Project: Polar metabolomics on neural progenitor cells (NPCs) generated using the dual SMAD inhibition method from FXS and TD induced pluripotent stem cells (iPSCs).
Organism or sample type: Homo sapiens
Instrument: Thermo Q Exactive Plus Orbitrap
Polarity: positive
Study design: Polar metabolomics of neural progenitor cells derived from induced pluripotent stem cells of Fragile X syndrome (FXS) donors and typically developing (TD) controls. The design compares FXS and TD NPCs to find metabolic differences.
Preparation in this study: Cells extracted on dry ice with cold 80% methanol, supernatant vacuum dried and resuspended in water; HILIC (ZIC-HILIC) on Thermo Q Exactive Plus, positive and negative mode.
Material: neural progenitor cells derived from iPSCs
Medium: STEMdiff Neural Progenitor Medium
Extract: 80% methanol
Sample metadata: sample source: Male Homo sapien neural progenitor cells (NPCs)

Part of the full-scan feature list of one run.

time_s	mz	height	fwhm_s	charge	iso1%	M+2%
146	99.044	1.6e5	6	-	-	-
146	183.102	1.5e5	37	-	-	-
148	446.259	5.5e5	4	-	-	-
148	402.212	4.8e5	7	-	-	-
148	402.233	4.5e5	6	-	-	-
148	657.235	2.2e5	7	-	-	-
148	403.232	2.2e5	165	-	-	-
148	274.092	1.8e5	6	-	-	-
148	204.123	1.5e5	18	-	-	-
150	358.207	2.7e5	9	-	-	-
152	194.085	2.4e5	51	-	-	-
152	798.539	1.2e5	24	-	-	-
152	155.118	9.3e4	160	-	-	-
152	782.604	7.3e4	23	-	-	-
155	214.099	1.0e5	19	-	-	-
155	155.081	7.5e4	7	-	-	-
155	155.107	7.1e4	60	-	-	-
156	190.053	2.1e5	19	-	-	-
156	326.378	1.6e5	20	-	-	-
156	533.443	7.3e4	93	-	-	-
156	186.058	6.3e4	16	-	-	-
157	198.053	3.9e5	13	-	-	-
157	162.058	1.1e5	31	-	-	-
157	124.076	6.3e4	16	-	-	-
159	222.052	2.9e5	10	-	-	-
159	419.356	2.4e5	20	-	-	-
159	172.097	1.3e5	28	-	-	-
159	168.077	8.3e4	16	-	-	-
159	143.118	8.2e4	13	-	-	-
160	388.393	1.1e5	21	-	-	-
160	142.159	1.1e5	56	-	-	-
160	777.564	8.2e4	31	-	-	-
160	178.035	8.1e4	24	-	-	-
162	268.212	2.5e5	28	-	-	-
162	217.105	1.0e5	20	-	-	-
162	117.066	1.0e5	103	-	-	-
162	138.091	9.1e4	14	-	-	-
162	208.100	9.0e4	31	-	-	-
162	114.128	9.0e4	20	-	-	-
162	99.067	8.3e4	21	-	-	-
162	200.237	7.7e4	10	-	-	-
162	177.113	7.0e4	11	-	-	-
162	148.097	6.3e4	11	-	-	-
163	91.055	2.7e5	66	-	-	-
163	136.087	2.6e5	38	-	-	-
163	305.136	2.4e5	20	-	-	-
163	231.206	2.3e5	27	-	-	-
163	368.425	1.0e5	86	-	-	-
163	281.207	1.0e5	28	-	-	-
163	182.190	9.7e4	33	-	-	-
163	284.295	7.4e4	13	-	-	-
163	116.053	7.3e4	84	-	-	-
163	121.076	5.3e4	9	-	-	-
165	231.120	1.4e5	28	-	-	-
165	71.074	9.5e4	19	-	-	-
165	262.113	6.3e4	13	-	-	-
166	171.185	1.2e5	33	-	-	-
166	792.239	7.2e4	10	-	-	-
166	728.519	6.3e4	11	-	-	-
166	140.071	6.2e4	10	-	-	-
167	146.980	4.7e5	9	-	-	-
167	151.096	4.4e5	20	-	-	-
167	100.076	3.0e5	191	-	-	-
167	83.082	1.7e5	23	-	-	-
167	168.123	1.5e5	14	-	-	-
167	296.243	1.5e5	27	-	-	-
167	335.341	1.4e5	21	-	-	-
167	157.079	1.2e5	17	-	-	-
167	259.190	1.1e5	161	-	-	-
167	279.101	1.0e5	139	-	-	-
167	515.413	9.9e4	139	-	-	-
167	544.457	9.8e4	174	-	-	-
167	120.102	8.8e4	17	-	-	-
167	118.123	8.7e4	96	-	-	-
167	185.111	7.9e4	14	-	-	-
167	123.092	7.4e4	24	-	-	-
167	141.102	7.4e4	18	-	-	-
167	175.090	7.1e4	44	-	-	-
167	120.056	6.6e4	10	-	-	-
169	332.310	3.5e5	26	1	26	-
169	332.352	3.5e5	27	1	24	-
169	101.060	6.5e4	14	-	-	-
170	240.268	1.1e5	34	-	-	-
170	123.081	7.4e4	27	-	-	-
170	338.341	6.9e4	10	-	-	-
170	285.094	6.6e4	33	-	-	-
172	91.054	5.0e5	31	-	-	-
172	281.116	1.1e5	33	-	-	-
172	299.100	9.3e4	20	-	-	-
172	139.098	8.3e4	26	-	-	-
172	126.103	8.0e4	30	-	-	-
172	176.143	5.4e4	7	-	-	-
172	206.139	5.4e4	11	-	-	-
173	232.076	7.9e4	17	-	-	-
173	383.217	7.8e4	104	-	-	-
173	757.556	7.0e4	13	-	-	-
175	101.035	8.7e4	167	-	-	-
175	838.631	5.3e4	11	-	-	-
176	332.315	2.4e5	18	-	-	-
176	332.358	1.2e5	13	-	-	-
